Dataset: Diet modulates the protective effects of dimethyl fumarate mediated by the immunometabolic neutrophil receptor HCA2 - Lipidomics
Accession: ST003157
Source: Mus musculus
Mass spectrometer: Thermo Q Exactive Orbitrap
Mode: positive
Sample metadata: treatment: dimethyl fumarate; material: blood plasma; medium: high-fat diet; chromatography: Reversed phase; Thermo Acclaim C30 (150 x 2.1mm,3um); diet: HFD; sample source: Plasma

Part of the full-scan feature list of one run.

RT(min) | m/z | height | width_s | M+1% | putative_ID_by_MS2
1.19 | 804.480 | 3.4e7 | 6 | 75 |
1.19 | 826.494 | 3.0e7 | 9 | 51 |
1.19 | 752.442 | 1.8e7 | 6 | - |
1.21 | 760.455 | 5.0e7 | 9 | 64 |
1.21 | 738.442 | 4.5e7 | 9 | 76 |
1.21 | 782.970 | 3.9e7 | 9 | - |
1.21 | 650.391 | 2.6e7 | 5 | 26 |
1.21 | 694.918 | 2.5e7 | 9 | - |
1.21 | 848.507 | 1.4e7 | 9 | 100 |
1.21 | 740.921 | 1.4e7 | 12 | 85 |
1.21 | 783.471 | 1.4e7 | 6 | - |
1.21 | 870.520 | 1.4e7 | 9 | 70 |
1.21 | 512.982 | 1.3e7 | 7 | - |
1.21 | 717.433 | 1.2e7 | 7 | - |
1.24 | 784.947 | 1.7e7 | 9 | 74 |
1.24 | 770.920 | 1.4e7 | 9 | 107 |
1.24 | 718.908 | 1.3e7 | 12 | 78 |
1.24 | 726.895 | 1.2e7 | 14 | 51 |
1.24 | 762.935 | 1.2e7 | 12 | - |
1.27 | 773.398 | 9.0e7 | 11 | 62 |
1.27 | 751.385 | 7.7e7 | 11 | 77 |
1.27 | 795.411 | 7.3e7 | 11 | 74 |
1.27 | 839.437 | 7.2e7 | 11 | 81 |
1.27 | 765.411 | 7.0e7 | 11 | 89 |
1.27 | 729.372 | 6.9e7 | 11 | 70 |
1.27 | 787.424 | 6.8e7 | 11 | 73 |
1.27 | 817.423 | 6.5e7 | 11 | 81 |
1.27 | 809.437 | 6.3e7 | 11 | 90 |
1.27 | 707.359 | 6.2e7 | 11 | 60 |
1.27 | 831.450 | 6.2e7 | 11 | 71 |
1.27 | 861.450 | 5.3e7 | 11 | 88 |
1.27 | 883.463 | 5.3e7 | 11 | 81 |
1.27 | 685.346 | 4.9e7 | 11 | 66 |
1.27 | 853.462 | 4.9e7 | 11 | 71 |
1.27 | 677.359 | 4.4e7 | 11 | 58 |
1.27 | 905.476 | 3.2e7 | 8 | 78 |
1.27 | 875.475 | 3.2e7 | 11 | 87 |
1.27 | 781.385 | 2.7e7 | 8 | 73 |
1.27 | 663.333 | 2.7e7 | 11 | 58 |
1.27 | 949.502 | 2.7e7 | 8 | 60 |
1.27 | 847.423 | 2.6e7 | 9 | 77 |
1.27 | 897.489 | 2.5e7 | 11 | 94 |
1.27 | 825.411 | 2.4e7 | 11 | 93 |
1.27 | 803.397 | 2.3e7 | 8 | 110 |
1.27 | 927.489 | 2.3e7 | 11 | 81 |
1.27 | 759.372 | 2.3e7 | 8 | 72 |
1.27 | 737.359 | 2.2e7 | 11 | 60 |
1.27 | 891.449 | 2.0e7 | 9 | 98 |
1.27 | 641.320 | 1.9e7 | 8 | 71 |
1.27 | 869.436 | 1.8e7 | 6 | 94 |
1.27 | 715.346 | 1.8e7 | 11 | - |
1.27 | 971.514 | 1.6e7 | 8 | 77 |
1.27 | 913.462 | 1.4e7 | 6 | 59 |
1.27 | 1287.703 | 1.3e7 | 11 | 79 |
1.27 | 792.934 | 1.2e7 | 14 | 70 |
1.27 | 1375.757 | 1.1e7 | 14 | 66 |
1.30 | 743.398 | 7.6e7 | 11 | 72 |
1.30 | 721.385 | 6.8e7 | 11 | 76 |
1.30 | 699.372 | 4.9e7 | 11 | 79 |
1.30 | 655.347 | 2.8e7 | 11 | 67 |
1.30 | 919.502 | 2.2e7 | 11 | 67 |
1.30 | 633.333 | 1.9e7 | 11 | 74 |
1.30 | 693.333 | 1.9e7 | 8 | - |
1.30 | 1243.677 | 1.4e7 | 11 | 49 |
1.30 | 1199.652 | 1.3e7 | 11 | 61 |
1.30 | 1347.704 | 1.2e7 | 8 | 64 |
1.30 | 941.514 | 1.1e7 | 11 | 102 |
1.70 | 279.114 | 3.2e7 | 10 | 15 |
2.20 | 455.270 | 1.4e7 | 10 | 30 |
2.31 | 518.322 | 6.6e7 | 12 | 30 | LPC 18:3, C26H48NO7P [M+H]+
2.31 | 468.306 | 3.2e7 | 12 | 23 |
2.42 | 590.319 | 1.9e7 | 11 | 34 |
2.44 | 568.337 | 2.6e8 | 16 | 34 | LPC 22:6, C30H50NO7P [M+H]+
2.44 | 494.322 | 8.1e7 | 16 | 29 |
2.48 | 1111.665 | 3.8e7 | 11 | 66 |
2.48 | 1109.649 | 2.6e7 | 13 | 64 |
2.48 | 566.319 | 2.2e7 | 19 | 32 |
2.48 | 1013.652 | 1.6e7 | 11 | 44 |
2.48 | 1037.652 | 1.5e7 | 11 | 62 |
2.53 | 544.337 | 1.2e9 | 16 | 31 | LPC 20:4, C28H50NO7P [M+H]+
2.53 | 1087.667 | 1.8e8 | 12 | 64 |
2.53 | 1085.649 | 3.3e7 | 17 | 56 |
2.60 | 1063.667 | 3.2e8 | 13 | 61 |
2.60 | 526.326 | 2.2e7 | 16 | 33 |
2.64 | 520.337 | 2.3e9 | 16 | 29 |
2.64 | 1039.668 | 5.0e8 | 16 | 59 |
2.64 | 502.327 | 5.9e7 | 16 | 24 |
2.71 | 1580.979 | 1.5e7 | 12 | 101 |
2.71 | 482.322 | 1.5e7 | 16 | 40 |
2.75 | 455.270 | 1.2e8 | 12 | 32 |
2.75 | 1061.649 | 6.5e7 | 15 | 58 |
2.75 | 542.319 | 4.4e7 | 17 | 30 |
2.75 | 478.290 | 1.2e7 | 12 | 24 |
2.75 | 483.245 | 1.1e7 | 15 | 28 |
2.84 | 1037.648 | 1.9e7 | 11 | 49 |
2.89 | 1015.661 | 2.8e7 | 24 | 50 |
2.94 | 570.352 | 2.1e8 | 12 | 32 |
2.94 | 546.352 | 1.0e8 | 14 | 30 |
2.94 | 1065.681 | 4.4e7 | 12 | 63 |
2.94 | 1087.663 | 2.1e7 | 12 | 60 |
2.99 | 518.319 | 4.2e7 | 24 | 28 | C24H50NNaO7P+
3.09 | 1013.648 | 8.9e7 | 24 | 53 | C48H100N2NaO14P2+
3.09 | 496.375 | 1.6e7 | 15 | - |
3.15 | 496.337 | 2.8e9 | 15 | 27 |
3.15 | 991.667 | 8.0e8 | 15 | 53 | C48H101N2O14P2+
3.15 | 478.327 | 8.3e7 | 15 | 27 |
3.15 | 1508.978 | 3.5e7 | 15 | 82 |
3.15 | 1486.997 | 2.0e7 | 12 | 68 |
3.20 | 1024.726 | 5.2e7 | 13 | 56 |
3.20 | 572.368 | 3.2e7 | 16 | 38 |
3.25 | 529.396 | 2.4e8 | 15 | 28 |
3.25 | 1017.683 | 1.8e8 | 16 | 56 |
3.25 | 1039.665 | 4.3e7 | 12 | 54 |
3.25 | 528.390 | 1.4e7 | 15 | - |
3.30 | 522.353 | 9.6e8 | 15 | 30 | LPC 18:1, C26H52NO7P [M+H]+
3.30 | 1043.698 | 1.2e8 | 12 | 58 | C52H105N2O14P2+
3.30 | 1050.742 | 4.5e7 | 12 | 62 |
3.30 | 1065.680 | 4.3e7 | 14 | 66 | C52H104N2NaO14P2+
3.30 | 504.342 | 2.4e7 | 12 | 26 |
3.30 | 1072.724 | 1.4e7 | 12 | 53 |
3.35 | 544.335 | 4.3e7 | 17 | 31 |
3.40 | 540.363 | 1.1e7 | 14 | 26 |
3.44 | 659.766 | 1.1e7 | 17 | 116 |
3.44 | 674.441 | 1.1e7 | 17 | 98 |
3.49 | 548.368 | 4.0e7 | 11 | 32 |
3.49 | 914.593 | 1.5e7 | 17 | 95 |
3.49 | 645.091 | 1.4e7 | 14 | 85 |
3.49 | 630.415 | 1.4e7 | 17 | 91 |
3.54 | 870.567 | 2.1e7 | 17 | 98 |
3.54 | 892.580 | 2.0e7 | 17 | 93 |
3.58 | 482.359 | 4.4e7 | 14 | 27 | C24H53NO6P+
3.58 | 848.554 | 2.1e7 | 16 | 88 |
3.58 | 826.541 | 1.7e7 | 19 | 91 |
3.63 | 510.354 | 8.7e7 | 14 | 28 |
3.63 | 532.335 | 1.5e7 | 14 | 27 |
3.63 | 804.528 | 1.3e7 | 16 | 98 |
3.68 | 616.174 | 3.2e7 | 19 | 40 |
3.72 | 508.375 | 2.8e7 | 11 | 30 |
3.97 | 1070.215 | 1.8e7 | 15 | 33 |
4.00 | 524.369 | 3.4e9 | 12 | 30 | C26H55NO7P+
4.00 | 1047.732 | 9.2e8 | 10 | 61 | C52H109N2O14P2+
4.00 | 1069.713 | 1.6e8 | 18 | 63 | C52H108N2NaO14P2+
4.00 | 506.359 | 9.4e7 | 10 | 30 |
4.00 | 1593.074 | 5.9e7 | 10 | 118 |
4.00 | 1593.577 | 2.7e7 | 10 | 257 |
4.00 | 1331.394 | 2.4e7 | 10 | 148 |
4.00 | 1571.093 | 2.2e7 | 10 | 90 |
4.05 | 1073.748 | 1.7e7 | 11 | 61 |
4.10 | 550.384 | 5.0e7 | 14 | 28 | LPC 20:1, C28H56NO7P [M+H]+
4.10 | 482.323 | 1.5e7 | 12 | 27 |
4.15 | 546.352 | 2.8e8 | 10 | 29 |
4.15 | 487.278 | 6.2e7 | 10 | 25 |
4.15 | 562.325 | 1.3e7 | 24 | 29 |
4.40 | 538.387 | 5.4e7 | 11 | 31 | LPC 19:0, C27H56NO7P [M+H]+
4.40 | 510.393 | 1.3e7 | 9 | 29 | LPC O-18:0, C26H56NO6P [M+H]+
4.82 | 574.385 | 3.6e7 | 9 | 32 |
4.82 | 552.403 | 3.5e7 | 10 | 32 | LPC 20:0, C28H58NO7P [M+H]+
5.94 | 580.434 | 1.4e7 | 12 | 33 |
6.93 | 675.543 | 2.4e7 | 14 | 42 | C37H75N2O6P [M+H]+
7.02 | 778.537 | 1.3e7 | 16 | 48 | C44H76NO8P [M+H]+
7.08 | 1372.793 | 1.5e7 | 9 | 76 |
7.11 | 854.568 | 5.6e7 | 12 | 55 | C50H81NO8P+
7.11 | 876.550 | 1.1e7 | 12 | 59 | C50H80NO8P [M+Na]+
7.15 | 804.552 | 4.8e7 | 17 | 52 | C46H78NO8P [M+H]+
7.18 | 701.558 | 1.5e8 | 13 | 45 | SM 34:2;O2, C39H77N2O6P [M+H]+
7.18 | 723.539 | 5.0e7 | 13 | 44 | C39H77N2NaO6P+
7.30 | 754.537 | 5.1e7 | 14 | 48 |
7.42 | 830.568 | 3.2e8 | 13 | 52 |
7.42 | 852.549 | 5.0e7 | 13 | 51 |
7.42 | 608.463 | 2.4e7 | 13 | 34 | LPC 24:0, C32H66NO7P [M+H]+
7.46 | 780.552 | 2.4e8 | 18 | 48 | C44H78NO8P [M+H]+
7.46 | 802.534 | 3.6e7 | 15 | 49 | C44H78NNaO8P+
7.50 | 730.536 | 1.2e8 | 15 | 46 |
7.50 | 752.519 | 1.8e7 | 15 | 48 | C40H76NO8P [M+Na]+
7.62 | 804.551 | 4.2e7 | 13 | 47 | PC 38:7, C46H78NO8P [M+H]+
7.62 | 711.539 | 1.6e7 | 14 | 40 |
7.66 | 689.557 | 8.0e7 | 12 | 43 |
7.66 | 778.533 | 5.6e7 | 23 | 47 | C42H78NO8P [M+Na]+
7.66 | 792.551 | 1.4e7 | 15 | 49 |
7.72 | 806.567 | 1.5e9 | 16 | 51 | C46H81NO8P+
7.72 | 756.552 | 6.0e8 | 20 | 48 |
7.72 | 1612.126 | 4.6e7 | 13 | 93 |
7.72 | 1562.111 | 3.5e7 | 16 | 96 |
7.72 | 1584.092 | 2.1e7 | 16 | 99 |
7.79 | 828.548 | 1.1e8 | 19 | 49 |
7.79 | 1634.108 | 2.4e7 | 13 | 110 |
7.88 | 599.501 | 6.8e7 | 15 | 42 |
7.88 | 876.557 | 2.9e7 | 15 | 48 |
7.88 | 719.568 | 1.7e7 | 12 | 44 |
7.93 | 1538.112 | 1.4e7 | 16 | 90 |
7.99 | 782.568 | 2.0e9 | 17 | 49 |
7.99 | 1564.127 | 1.2e8 | 13 | 92 |
7.99 | 804.549 | 1.2e8 | 20 | 49 | C44H80NO8P [M+Na]+
7.99 | 1586.108 | 3.9e7 | 13 | 110 |
8.04 | 856.582 | 9.1e7 | 14 | 58 | PC 42:9, C50H82NO8P [M+H]+
8.04 | 768.553 | 5.6e7 | 17 | 45 |
8.04 | 625.517 | 3.8e7 | 14 | 45 | C41H70O5 [M+H-H2O]+
8.04 | 902.573 | 2.0e7 | 14 | 50 |
8.10 | 575.502 | 2.4e7 | 14 | 40 | C37H68O5 [M+H-H2O]+
8.22 | 794.567 | 2.6e7 | 17 | 50 | C45H80NO8P [M+H]+
8.22 | 601.518 | 1.6e7 | 17 | 39 |
8.27 | 778.534 | 6.0e7 | 13 | 46 | C42H78NNaO8P+
8.27 | 766.534 | 1.4e7 | 13 | 45 |
8.32 | 756.553 | 4.8e8 | 16 | 46 |
8.32 | 744.553 | 1.2e8 | 16 | 46 | C41H78NO8P [M+H]+
8.32 | 1194.816 | 3.5e7 | 13 | 86 |
8.32 | 854.565 | 1.2e7 | 24 | - |
8.38 | 1562.111 | 2.5e7 | 14 | 100 |
8.38 | 805.620 | 2.5e7 | 14 | 72 |
8.43 | 828.548 | 8.3e7 | 24 | 49 |
8.43 | 770.568 | 4.6e7 | 21 | 51 |
8.43 | 1589.132 | 1.9e7 | 18 | - |
8.50 | 806.568 | 3.6e9 | 18 | 51 | PC 38:6, C46H80NO8P [M+H]+
8.50 | 703.573 | 1.1e9 | 14 | 44 |
8.50 | 1612.127 | 2.6e8 | 14 | 103 |
8.50 | 1509.133 | 1.1e8 | 14 | 97 |
8.50 | 1634.109 | 3.7e7 | 14 | 117 |
8.50 | 1531.114 | 2.4e7 | 17 | 102 |
8.50 | 1406.138 | 2.0e7 | 14 | 89 |
8.55 | 1638.142 | 4.8e7 | 14 | 105 |
8.55 | 725.555 | 3.5e7 | 24 | 44 |
8.55 | 1535.152 | 1.3e7 | 14 | 91 |
8.62 | 832.583 | 6.3e8 | 17 | 54 | C48H82NO8P [M+H]+
8.62 | 706.536 | 5.8e7 | 17 | 42 | PC 30:0, C38H76NO8P [M+H]+
8.62 | 858.598 | 2.2e7 | 24 | 56 | C50H84NO8P [M+H]+
8.62 | 1660.124 | 1.3e7 | 13 | 134 |
8.67 | 738.646 | 3.1e8 | 13 | 45 |
8.67 | 760.628 | 3.7e7 | 13 | - |
8.67 | 854.565 | 3.3e7 | 13 | - |
8.67 | 737.640 | 1.3e7 | 17 | - |
8.72 | 792.589 | 8.6e7 | 13 | 49 | C46H83NO7P+
8.78 | 732.553 | 2.2e8 | 14 | 43 |
8.78 | 1586.108 | 3.7e7 | 18 | 121 |
8.78 | 729.589 | 3.6e7 | 14 | 41 | C41H82N2O6P+
8.78 | 1977.390 | 1.3e7 | 20 | - |
8.84 | 804.548 | 7.9e7 | 18 | 51 | C44H80NO8P [M+Na]+
8.84 | 782.494 | 5.3e7 | 18 | 49 |
8.84 | 1514.112 | 3.1e7 | 14 | 102 |
8.84 | 2345.687 | 2.3e7 | 14 | 205 |
8.84 | 2346.191 | 2.1e7 | 11 | 230 |
8.84 | 1547.087 | 1.7e7 | 24 | 56 |
8.84 | 764.522 | 1.6e7 | 14 | 42 | C43H75NO8P+
8.84 | 1575.620 | 1.3e7 | 14 | 120 |
8.84 | 1954.905 | 1.1e7 | 14 | 209 |
8.90 | 782.568 | 7.4e9 | 18 | 49 |
8.90 | 1564.129 | 1.1e9 | 18 | 98 |
8.90 | 1524.120 | 2.6e7 | 11 | - |
8.95 | 1590.143 | 3.4e8 | 14 | 99 |
8.95 | 570.546 | 4.0e7 | 14 | 44 |
8.95 | 2371.695 | 1.2e7 | 11 | 110 |
9.02 | 808.582 | 2.4e9 | 13 | 51 |
9.02 | 1540.127 | 2.8e8 | 15 | 92 |
9.02 | 1616.158 | 6.9e7 | 10 | 102 |
9.02 | 830.565 | 2.0e7 | 10 | 53 |
9.02 | 820.579 | 1.5e7 | 13 | - | C47H83NO8P+
9.07 | 805.619 | 3.0e7 | 12 | 52 |
9.07 | 1570.159 | 1.4e7 | 12 | - |
9.11 | 758.569 | 8.7e9 | 17 | 47 | C42H81NO8P+
9.11 | 2273.687 | 3.6e7 | 8 | 167 |
9.11 | 1895.411 | 2.8e7 | 8 | 107 |
9.11 | 2299.696 | 1.7e7 | 17 | - |
9.11 | 1906.404 | 1.4e7 | 8 | 134 |
9.16 | 1516.130 | 2.5e9 | 15 | 92 |
9.16 | 758.626 | 4.2e7 | 17 | 40 |
9.16 | 758.661 | 1.9e7 | 17 | 43 |
9.16 | 1516.931 | 1.5e7 | 12 | - |
9.16 | 1517.335 | 1.4e7 | 12 | - |
9.16 | 2296.168 | 1.3e7 | 12 | 205 |
9.21 | 1543.590 | 8.6e7 | 12 | - |
9.21 | 780.550 | 7.3e7 | 31 | 51 | C42H80NO8P [M+Na]+
9.21 | 1556.095 | 3.1e7 | 9 | 168 |
9.21 | 1538.110 | 2.9e7 | 18 | 116 |
9.21 | 790.571 | 2.1e7 | 15 | 49 | PC O-38:7, C46H80NO7P [M+H]+
9.21 | 1558.100 | 1.9e7 | 14 | 29 |
9.21 | 1545.598 | 1.3e7 | 9 | - |
9.21 | 2295.672 | 1.3e7 | 14 | 203 |
9.26 | 1542.145 | 6.6e8 | 13 | 95 |
9.26 | 1569.604 | 1.6e7 | 18 | 58 |
9.26 | 2321.686 | 1.3e7 | 13 | 191 |
9.31 | 784.584 | 3.3e9 | 19 | 49 |
9.31 | 1568.160 | 2.1e8 | 13 | 89 |
9.31 | 834.599 | 1.2e8 | 16 | 55 | C48H85NO8P+
9.31 | 1564.126 | 3.3e7 | 16 | 95 |
9.31 | 740.523 | 2.9e7 | 13 | 42 | C41H75NO8P+
9.31 | 1498.083 | 1.8e7 | 13 | 96 |
9.31 | 599.502 | 1.3e7 | 13 | 46 |
9.31 | 2348.704 | 1.3e7 | 13 | 70 |
9.31 | 1565.634 | 1.1e7 | 10 | 81 |
9.37 | 806.566 | 7.5e7 | 20 | 53 |
9.37 | 1590.141 | 2.1e7 | 20 | 94 |
9.37 | 1524.098 | 1.7e7 | 16 | 90 |
9.37 | 1551.117 | 1.2e7 | 16 | 123 |
9.43 | 820.583 | 4.2e7 | 14 | 56 | C47H82NO8P [M+H]+
9.43 | 766.538 | 3.9e7 | 14 | 47 | C43H77NO8P+
9.43 | 625.518 | 1.5e7 | 14 | 44 | C41H70O5 [M+H-H2O]+
9.43 | 717.591 | 1.3e7 | 17 | 39 | SM 35:1;O2, C40H81N2O6P [M+H]+
9.47 | 720.554 | 1.9e7 | 14 | 45 | C39H79NO8P+
9.53 | 775.594 | 3.9e7 | 14 | 42 |
9.53 | 1511.173 | 3.7e7 | 18 | 95 |
9.53 | 830.566 | 3.6e7 | 33 | 54 |
9.53 | 1583.172 | 1.1e7 | 11 | - |
9.59 | 808.584 | 2.7e9 | 19 | 52 |
9.59 | 753.613 | 1.9e9 | 15 | 44 |
9.59 | 1561.189 | 2.4e8 | 15 | 96 |
9.59 | 1616.161 | 1.7e8 | 15 | 101 |
9.59 | 752.607 | 1.2e8 | 19 | - |
9.59 | 1506.218 | 8.7e7 | 15 | 90 |
9.59 | 1537.190 | 7.3e7 | 19 | 96 |
9.59 | 792.589 | 6.0e7 | 22 | 51 | PC O-38:6, C46H82NO7P [M+H]+
9.59 | 1640.167 | 3.8e7 | 15 | 101 |
9.59 | 716.522 | 2.0e7 | 15 | 40 | C39H75NO8P+
9.59 | 1560.182 | 1.7e7 | 15 | - |
9.59 | 1505.212 | 1.2e7 | 11 | - |
9.59 | 575.503 | 1.1e7 | 15 | 41 | C37H67O4+
9.66 | 627.534 | 4.2e8 | 15 | 46 |
9.66 | 904.590 | 1.9e8 | 15 | 53 |
9.66 | 1592.161 | 1.1e8 | 15 | 101 |
9.66 | 887.563 | 6.2e7 | 15 | 53 |
9.66 | 1695.139 | 5.2e7 | 15 | 107 |
9.66 | 746.570 | 3.7e7 | 18 | 50 |
9.66 | 818.603 | 3.7e7 | 18 | 52 |
9.66 | 1774.119 | 3.3e7 | 11 | 106 |
9.66 | 1791.146 | 3.0e7 | 11 | 112 |
9.66 | 1671.138 | 2.0e7 | 15 | 104 |
9.66 | 808.664 | 1.6e7 | 15 | - |
9.66 | 909.545 | 1.4e7 | 18 | 56 |
9.72 | 1574.150 | 2.4e7 | 10 | 102 |
9.72 | 742.538 | 2.0e7 | 17 | 52 | C41H77NO8P+
9.72 | 748.528 | 1.9e7 | 13 | 53 |
9.72 | 1550.149 | 1.4e7 | 13 | 108 |
9.72 | 1587.206 | 1.4e7 | 14 | 108 |
9.72 | 1519.180 | 1.3e7 | 10 | 88 |
9.78 | 834.599 | 5.0e8 | 16 | 55 | C48H84NO8P [M+H]+
9.78 | 766.574 | 2.9e8 | 16 | 50 | C44H81NO7P+
9.83 | 856.582 | 1.9e7 | 16 | 60 |
9.88 | 796.585 | 3.9e8 | 16 | 51 | C45H83NO8P+
9.93 | 807.637 | 1.8e8 | 16 | 50 |
9.93 | 603.535 | 6.3e7 | 16 | 44 |
9.93 | 818.566 | 3.2e7 | 16 | 52 | C45H82NO8P [M+Na]+
9.93 | 822.600 | 2.8e7 | 19 | 49 | C47H85NO8P+
9.93 | 880.591 | 2.2e7 | 16 | 49 |
9.93 | 829.619 | 2.0e7 | 13 | 54 | C47H87N2NaO6P+
10.05 | 663.454 | 6.2e8 | 14 | 47 |
10.05 | 1342.928 | 2.0e8 | 14 | 95 |
10.05 | 607.391 | 1.1e8 | 14 | 40 |
10.05 | 680.480 | 8.7e7 | 14 | 47 |
10.05 | 708.512 | 7.5e7 | 14 | 51 |
10.05 | 685.435 | 5.9e7 | 14 | 47 |
10.05 | 1347.882 | 5.1e7 | 14 | 91 |
10.05 | 1370.958 | 4.5e7 | 14 | 99 |
10.05 | 551.329 | 3.6e7 | 14 | 37 |
10.05 | 766.539 | 2.1e7 | 14 | 42 |
10.05 | 495.266 | 2.0e7 | 14 | 30 |
10.05 | 1325.902 | 1.4e7 | 14 | - |
10.05 | 711.566 | 1.2e7 | 14 | 46 |
10.09 | 742.575 | 8.4e7 | 17 | 48 | C42H80NO7P [M+H]+
10.09 | 790.572 | 4.5e7 | 21 | 48 |
10.09 | 750.544 | 1.2e7 | 14 | 44 | C43H77NO7P+
10.16 | 768.591 | 4.9e8 | 17 | 49 | C44H83NO7P+
10.22 | 772.586 | 4.8e8 | 17 | 48 | C43H82NO8P [M+H]+
10.22 | 794.606 | 4.3e8 | 18 | 50 | C46H84NO7P [M+H]+
10.22 | 816.587 | 4.1e7 | 18 | 51 |
10.22 | 724.528 | 3.5e7 | 14 | 43 | C41H75NO7P+
10.22 | 799.604 | 2.0e7 | 22 | 27 |
10.22 | 1578.184 | 1.6e7 | 26 | 98 |
10.22 | 1582.180 | 1.5e7 | 14 | 89 |
10.22 | 1540.172 | 1.2e7 | 14 | 95 |
10.22 | 1605.203 | 1.2e7 | 18 | - |
10.22 | 1566.188 | 1.2e7 | 14 | 103 |
10.27 | 810.600 | 4.9e8 | 18 | 51 | PC 38:4, C46H84NO8P [M+H]+
10.27 | 832.583 | 4.8e7 | 18 | 52 | C46H84NO8P [M+Na]+
10.33 | 1606.186 | 1.2e7 | 22 | 94 |
10.39 | 834.601 | 1.6e9 | 18 | 53 | PC 40:6, C48H84NO8P [M+H]+
10.39 | 856.581 | 8.8e7 | 15 | 51 |
10.39 | 1668.193 | 5.6e7 | 15 | 107 |
10.39 | 860.616 | 2.0e7 | 18 | 52 |
10.39 | 1644.193 | 1.4e7 | 15 | 107 |
10.45 | 744.590 | 1.6e8 | 18 | 48 |
10.45 | 731.607 | 1.2e8 | 14 | 45 | SM 36:1;O2, C41H83N2O6P [M+H]+
10.45 | 1568.162 | 4.6e7 | 14 | 101 |
10.45 | 756.551 | 4.0e7 | 14 | 44 |
10.45 | 1590.144 | 1.6e7 | 14 | 98 |
10.52 | 734.570 | 8.7e8 | 18 | 45 |
10.52 | 771.608 | 3.4e7 | 15 | - |
10.52 | 820.621 | 3.0e7 | 18 | 51 | PC O-40:6, C48H86NO7P [M+H]+
10.52 | 792.589 | 2.5e7 | 15 | 48 |
10.52 | 627.535 | 1.9e7 | 18 | 45 |
10.52 | 1468.130 | 1.5e7 | 15 | - |
10.57 | 1494.146 | 5.9e7 | 14 | 92 |
10.57 | 1594.176 | 3.7e7 | 14 | 100 |
10.57 | 1516.127 | 1.3e7 | 14 | 93 |
10.63 | 760.585 | 3.8e9 | 17 | 47 | C42H82NO8P [M+H]+
10.63 | 1520.163 | 3.7e8 | 17 | 93 |
10.63 | 782.566 | 1.2e8 | 21 | 47 | C42H82NNaO8P+
10.63 | 822.599 | 3.4e7 | 17 | 52 |
10.63 | 658.540 | 1.7e7 | 14 | 36 |
10.63 | 1923.435 | 1.5e7 | 11 | - |
10.69 | 1542.143 | 6.5e7 | 14 | 104 |
10.69 | 1922.934 | 1.7e7 | 11 | - |
10.69 | 1542.646 | 1.7e7 | 14 | 62 |
